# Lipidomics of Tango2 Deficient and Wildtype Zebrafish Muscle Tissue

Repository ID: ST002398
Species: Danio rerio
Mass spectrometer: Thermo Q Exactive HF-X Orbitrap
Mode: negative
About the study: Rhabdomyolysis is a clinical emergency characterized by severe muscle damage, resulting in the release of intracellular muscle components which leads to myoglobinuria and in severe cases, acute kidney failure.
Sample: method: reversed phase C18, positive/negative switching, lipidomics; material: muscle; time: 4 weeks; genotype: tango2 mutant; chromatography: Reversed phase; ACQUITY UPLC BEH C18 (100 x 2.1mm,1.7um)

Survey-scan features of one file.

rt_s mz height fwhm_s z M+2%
6 218.8788 1.4e6 39 - -
9 218.8867 4.0e5 9 - -
15 301.6743 6.0e5 11 - -
17 867.0838 4.8e5 14 - -
17 540.0366 3.9e5 15 - -
18 220.8450 3.2e5 14 - -
21 1003.2811 3.2e5 23 - -
25 225.8972 3.6e5 44 - -
32 863.5519 1.2e6 17 1 -
32 415.0164 3.3e5 35 - -
35 1765.9536 3.8e5 59 - -
35 599.0483 3.8e5 33 - -
35 1566.9705 2.8e5 19 - -
36 491.0483 2.8e5 42 - -
38 862.5500 3.3e5 22 - -
39 539.0313 2.7e5 29 - -
42 862.6096 1.7e6 10 1 -
42 387.0242 3.5e5 63 - -
42 1365.9810 2.7e5 12 - -
43 863.5007 1.0e6 17 - -
45 267.8479 2.7e5 29 - -
46 612.0396 3.6e5 41 - -
46 647.0422 2.6e5 15 - -
51 1003.2796 3.1e5 11 - -
51 600.0524 2.6e5 8 - -
52 878.0799 4.3e5 17 - -
52 440.9964 2.6e5 14 - -
54 451.0178 3.7e5 19 - -
55 809.0986 3.0e5 22 - -
55 220.8451 2.8e5 22 - -
57 207.1389 4.0e5 37 - -
57 488.1865 3.5e5 14 - -
57 339.1999 2.9e5 17 - -
57 907.1932 2.6e5 26 - -
58 218.8692 5.2e5 9 - -
58 265.8509 3.2e5 28 - -
61 862.5260 3.5e5 11 - -
63 863.5466 1.3e6 21 - -
63 861.6249 3.5e5 6 - -
65 395.0100 2.6e5 9 - -
66 539.1400 4.6e6 5 - -
66 205.8396 1.9e6 7 - -
66 207.8368 1.8e6 7 - -
66 209.8338 7.2e5 7 - -
67 295.0507 2.9e6 5 - -
69 325.0329 4.5e6 4 - -
69 282.0851 3.8e6 6 - -
69 384.0892 3.6e6 5 - -
69 234.0634 2.3e6 5 - -
69 545.2802 8.9e5 5 - -
69 292.0693 8.1e5 8 - -
70 791.3826 4.8e6 5 - -
70 248.9609 3.9e6 5 - -
70 667.2770 3.7e6 5 1 -
70 807.3581 3.2e6 6 1 -
70 414.0713 3.2e6 5 - -
70 335.0618 2.1e6 5 - -
70 527.2701 2.0e6 9 1 -
70 1180.6931 1.4e6 6 - -
70 527.1558 1.2e6 5 - -
70 284.1381 1.1e6 14 - -
71 821.3659 5.5e6 5 1 -
71 684.3527 5.3e6 6 1 -
71 837.3394 4.5e6 8 1 -
71 683.2511 4.3e6 6 1 -
71 656.3166 3.8e6 6 1 -
71 531.0781 3.3e6 9 1 -
71 514.2867 2.9e6 12 - -
71 553.2836 1.6e6 8 - -
71 547.2959 1.5e6 11 - -
71 1159.5254 1.4e6 6 - -
71 681.2987 1.1e6 6 - -
71 470.2626 1.1e6 5 - -
71 430.0450 1.1e6 8 - -
71 1169.5558 1.0e6 5 1 -
71 517.2851 7.2e5 8 - -
71 218.8827 6.6e5 9 - -
71 677.3038 4.8e5 6 - -
72 700.3272 4.1e6 6 1 -
72 531.5319 3.1e6 8 1 -
72 583.3481 2.4e6 10 - -
72 1195.6850 1.7e6 6 - -
72 447.2619 1.6e6 13 - -
72 407.1929 1.2e6 8 - -
72 461.2406 1.2e6 10 - -
72 699.3526 1.0e6 6 - -
72 507.2820 9.4e5 12 - -
72 575.3092 9.4e5 10 - -
72 387.2032 9.1e5 13 - -
72 721.2923 8.8e5 8 - -
72 721.3299 8.6e5 9 - -
72 371.2307 7.0e5 13 - -
72 619.2605 6.4e5 8 - -
74 498.2907 5.1e6 5 1 -
74 668.4012 3.5e6 9 - -
74 782.3946 2.6e6 6 - -
74 484.2791 2.2e6 13 - -
74 598.2734 1.7e6 5 - -
74 924.4049 1.6e6 4 - -
74 391.1983 1.3e6 12 - -
74 659.2904 1.2e6 11 - -
74 447.2251 1.2e6 12 - -
74 569.2568 1.2e6 9 - -
74 543.3009 1.1e6 12 - -
74 415.2345 1.0e6 12 - -
74 750.3314 9.7e5 6 - -
74 357.1926 9.7e5 12 - -
74 643.3163 9.5e5 8 - -
74 465.2344 9.4e5 16 - -
74 581.3192 9.2e5 9 - -
74 463.2562 9.0e5 5 - -
74 299.1502 8.8e5 12 - -
74 523.2777 8.7e5 13 - -
74 449.2403 7.9e5 14 - -
74 521.2625 7.9e5 9 - -
74 623.2545 7.5e5 8 - -
74 607.3362 6.8e5 11 - -
75 545.3167 2.8e6 7 - -
75 203.0561 1.6e6 21 - -
75 246.1503 1.3e6 5 - -
75 431.2301 1.1e6 14 - -
75 503.2515 5.1e5 13 - -
75 413.2187 5.0e5 12 - -
76 645.3637 5.2e6 11 1 16
76 759.3566 4.2e6 7 1 -
76 467.2441 1.9e6 9 1 33
76 447.1353 1.5e6 4 - -
76 521.2988 1.3e6 12 - -
76 527.3059 1.1e6 5 - -
76 583.2953 1.1e6 7 - -
76 417.2512 9.2e5 13 - -
76 433.2451 7.2e5 11 - -
76 863.6146 6.7e5 7 - -
76 389.2188 5.0e5 8 - -
77 242.1766 4.8e6 12 1 -
77 356.1548 2.5e6 9 1 -
77 218.8764 2.4e6 22 - -
77 373.1875 9.6e5 13 - -
77 477.2723 8.5e5 12 - -
77 403.1979 7.7e5 14 - -
77 225.1497 6.4e5 14 - -
77 337.2055 6.4e5 15 - -
77 473.2772 6.2e5 13 - -
77 387.2771 5.3e5 11 - -
77 459.2242 5.3e5 8 - -
77 345.1559 4.8e5 9 - -
77 547.3161 4.4e5 8 - -
77 325.2024 4.3e5 15 - -
77 359.1715 3.5e5 5 - -
79 232.1093 7.1e5 8 - -
79 357.2151 4.5e5 10 - -
79 269.1219 4.5e5 14 - -
79 487.2921 3.9e5 7 - -
79 371.2084 3.8e5 7 - -
79 403.2717 2.9e5 8 - -
82 543.2255 6.2e5 12 - -
82 559.2201 5.1e5 10 - -
82 551.3089 4.5e5 8 - -
82 575.2157 3.8e5 8 - -
82 285.1709 3.8e5 11 - -
82 355.2133 3.5e5 11 - -
83 483.1841 8.3e5 7 - -
83 277.0737 7.0e5 12 - -
83 299.1866 6.8e5 10 - -
83 385.2603 4.3e5 12 - -
83 839.0910 3.7e5 27 - -
83 253.1812 3.5e5 17 - -
83 373.2235 3.4e5 10 - -
83 216.9830 3.1e5 41 - -
83 397.2601 2.9e5 13 - -
84 243.1603 7.0e5 15 - -
84 327.2181 4.4e5 20 - -
84 823.0762 4.3e5 35 - -
84 271.1918 3.8e5 16 - -
86 277.1486 2.5e6 14 - -
86 283.1918 4.7e5 15 - -
87 209.1548 2.7e6 11 1 -
87 374.2456 1.2e6 13 - -
87 253.1449 8.6e5 13 - -
87 269.1762 5.6e5 14 - -
87 399.2758 4.6e5 13 - -
87 213.1497 3.7e5 13 - -
89 262.0749 4.3e5 6 - -
89 270.2079 3.6e5 10 - -
89 331.1140 3.2e5 13 - -
89 257.1762 3.1e5 16 - -
89 440.9969 3.1e5 49 - -
90 498.9317 6.0e5 7 - -
91 341.2336 5.7e5 20 - -
91 283.1377 4.1e5 11 - -
91 369.2651 2.8e5 19 - -
93 363.2219 8.9e5 9 - -
93 465.3230 6.5e5 17 - -
93 529.3217 4.9e5 11 - -
93 864.5474 4.4e5 8 - -
93 411.0058 4.3e5 51 - -
93 485.2195 3.6e5 14 - -
93 529.2464 3.3e5 13 - -
93 387.0247 3.0e5 7 - -
94 311.2231 8.8e5 24 - -
94 407.2809 7.6e5 16 - -
96 499.1730 1.1e6 16 1 -
96 861.0550 3.7e5 9 - -
97 447.3128 2.0e6 18 1 -
97 255.1968 6.2e5 19 - -
97 482.2065 4.8e5 20 - -
97 422.1593 4.3e5 10 - -
97 295.2281 3.2e5 16 - -
97 320.1902 3.2e5 14 - -
99 861.6017 4.0e5 33 - -
99 471.0249 3.8e5 35 - -
99 218.8851 3.4e5 10 - -
99 558.0393 2.6e5 9 - -
100 431.1850 2.9e6 14 1 -
100 285.2073 6.8e5 21 - -
100 355.1684 6.8e5 16 - -
100 385.1793 6.0e5 11 - -
100 921.1728 5.9e5 346 - -
100 313.2388 5.2e5 24 - -
100 599.0503 3.1e5 24 - -
101 421.1562 1.7e6 14 - -
101 499.3108 5.8e5 16 - -
101 365.2370 3.3e5 13 - -
103 423.1531 7.2e5 11 - -
103 382.2063 3.4e5 16 - -
104 863.5243 1.5e6 33 - -
104 459.2317 1.1e6 25 - -
104 327.2548 3.2e5 10 - -
106 325.2386 4.4e5 17 - -
106 911.1476 3.9e5 37 - -
106 420.9904 2.9e5 28 - -
106 320.9965 2.7e5 23 - -
107 617.2749 3.4e6 15 1 -
107 344.9963 3.0e5 14 - -
108 297.1536 3.6e6 21 1 -
108 593.2748 2.7e6 14 1 -
108 481.2031 1.6e6 21 - -
108 275.2022 1.1e6 14 - -
108 367.0348 4.6e5 24 - -
108 332.9968 3.3e5 28 - -
110 500.2796 5.6e6 14 1 -
110 218.8786 1.3e6 10 - -
110 794.0766 6.0e5 48 - -
110 436.0278 3.8e5 34 - -
110 878.0802 3.3e5 20 - -
110 377.0862 3.0e5 28 - -
111 612.0416 3.2e5 31 - -
113 460.2353 4.0e5 21 - -
113 855.0942 4.0e5 84 - -
114 478.2011 2.5e6 15 1 -
114 472.2481 1.2e6 15 1 -
114 505.2582 1.2e6 14 1 -
114 408.2223 7.3e5 12 1 -
115 384.2225 2.1e6 11 1 -
115 269.2126 3.4e5 35 - -
117 862.5939 1.3e6 33 1 -
117 579.2301 4.8e5 18 - -
117 383.2809 4.7e5 23 - -
117 1048.6238 4.2e5 15 - -
117 576.2880 4.0e5 10 - -
117 271.2283 3.8e5 12 - -
118 1075.0786 4.2e5 49 - -
118 852.4915 3.5e5 8 - -
118 540.0371 3.0e5 18 - -
119 643.2910 5.0e6 15 1 -
119 813.0733 4.8e5 50 - -
119 431.3495 4.3e5 15 - -
119 542.2537 4.3e5 19 - -
119 671.3804 3.0e5 10 - -
119 295.2279 3.0e5 25 - -
121 487.2628 7.6e5 14 - -
121 317.2124 7.5e5 16 - -
121 842.5047 5.7e5 9 - -
121 828.4892 4.1e5 11 - -
121 476.2661 3.9e5 16 - -
122 309.1749 2.8e6 21 1 -
122 301.2180 2.5e6 18 1 -
122 218.8812 1.5e6 37 - -
122 279.1637 5.3e5 22 - -
124 277.2179 4.2e6 18 1 -
124 1103.6390 4.9e5 11 1 -
124 348.2218 4.8e5 9 - -
124 434.0264 4.2e5 43 - -
125 518.2538 4.0e5 19 - -
125 355.2860 3.7e5 24 - -
125 503.2427 3.2e5 7 - -
126 421.2274 1.3e6 23 - -
126 555.2745 1.1e6 16 - -
126 433.2155 3.9e5 15 - -
126 825.5478 3.4e5 8 - -
126 631.3484 3.1e5 12 - -
126 1015.5862 3.0e5 11 - -
126 420.9910 3.0e5 11 - -
128 1129.6524 1.4e6 8 1 -
128 231.9318 1.0e6 71 - -
128 360.2219 5.1e5 19 - -
128 793.0673 4.8e5 11 - -
129 434.2379 1.3e6 20 1 -
129 347.2598 1.2e6 20 1 -
129 1665.9647 6.0e5 81 - -
129 796.0863 4.1e5 33 - -
129 1365.9818 3.4e5 32 - -
129 513.3046 3.4e5 19 - -
130 481.2374 1.3e6 23 1 -
130 387.0246 3.4e5 29 - -
130 464.2792 3.1e5 9 - -
132 474.2636 4.9e6 16 1 -
132 595.2908 2.5e6 15 1 -
132 353.2013 2.0e6 22 1 -
132 327.1803 6.5e5 46 - -
132 864.5452 5.1e5 32 - -
132 337.2756 4.2e5 13 - -
132 1135.6026 4.1e5 9 - -
132 411.3124 4.1e5 31 - -
132 337.2058 4.0e5 33 - -
133 297.2441 1.8e6 28 - -
133 512.3006 1.4e6 11 - -
133 452.2793 1.0e6 16 1 -
133 602.3036 9.8e5 15 1 44
133 645.3065 8.6e5 9 - -
133 294.1828 7.8e5 23 - -
133 553.2598 6.8e5 16 - -
133 353.2702 6.5e5 29 - -
133 839.0912 5.7e5 53 - -
133 1041.5983 5.5e5 13 1 -
133 1098.6368 5.4e5 15 - -
133 653.3036 4.5e5 9 - -
133 485.2804 3.7e5 23 - -
133 600.3334 2.9e5 11 - -
133 320.9964 2.7e5 11 - -
134 365.2707 1.6e6 23 1 -
134 397.2275 1.2e6 23 - -
134 367.2858 7.6e5 22 - -
134 253.2174 7.1e5 23 - -
134 550.3170 5.0e5 16 - -
134 410.2379 4.5e5 18 - -
134 629.3219 4.1e5 16 - -
134 405.0158 3.5e5 9 - -
134 206.9726 3.4e5 90 - -
134 691.3435 3.0e5 9 - -
134 1003.2815 2.8e5 11 - -
136 680.3203 7.3e5 16 - -
136 721.3984 5.9e5 20 - -
136 283.2435 5.0e5 11 - -
136 862.5444 3.7e5 19 - -
136 436.0274 3.1e5 24 - -
136 269.2126 3.0e5 15 - -
136 599.0502 2.7e5 18 - -
137 1179.6653 2.8e6 14 1 19
137 1091.6150 2.7e6 11 1 26
137 892.5216 9.8e5 16 1 -
137 1155.6670 8.4e5 9 1 -
137 530.3166 4.7e5 16 - -
137 216.9828 3.8e5 52 - -
138 441.2533 6.4e5 24 - -
138 507.2738 5.2e5 19 - -
138 250.1451 4.4e5 12 - -
138 221.1546 3.6e5 12 - -
138 415.0179 3.3e5 9 - -
140 863.5555 8.6e5 11 - -
140 527.2877 4.7e5 9 - -
140 697.2348 3.3e5 15 - -
141 538.3165 4.2e6 23 1 -
141 478.2951 3.4e6 22 1 -
141 326.1885 3.1e6 45 1 -
141 489.2789 1.7e6 22 1 -
141 386.2382 1.1e6 20 - -
141 347.0118 6.6e5 226 - -
141 362.2379 4.7e5 19 - -
141 1017.6012 3.5e5 8 - -
142 351.2219 1.7e6 19 1 17
142 218.8887 8.3e5 9 - -
142 319.2280 8.0e5 16 - -
142 544.2700 4.7e5 23 - -
142 311.2596 3.4e5 42 - -
144 249.1501 2.0e6 16 1 -
144 205.1596 4.8e5 12 - -
144 622.3095 4.4e5 13 - -
144 919.1685 4.1e5 83 - -
145 293.1799 4.8e6 20 - -
145 1043.6143 1.6e6 12 1 -
145 1067.6173 7.2e5 12 1 -
145 844.5222 4.0e5 9 - -
145 649.1466 3.9e5 11 - -
145 861.0561 3.3e5 18 - -
145 1107.6710 3.2e5 11 - -
146 592.2676 5.0e5 17 - -
146 405.0155 4.0e5 33 - -
148 303.2336 2.4e6 19 1 -
148 863.5043 1.1e6 18 - -
148 450.2637 7.8e5 18 - -
148 863.6149 6.4e5 26 - -
148 520.2694 4.8e5 26 - -
148 861.6065 4.6e5 18 - -
148 1765.9566 3.8e5 30 - -
148 539.0321 3.0e5 40 - -
149 862.5314 4.4e5 19 - -
149 387.0246 4.2e5 85 - -
149 586.3169 3.0e5 7 - -
150 526.3164 1.7e6 22 1 -
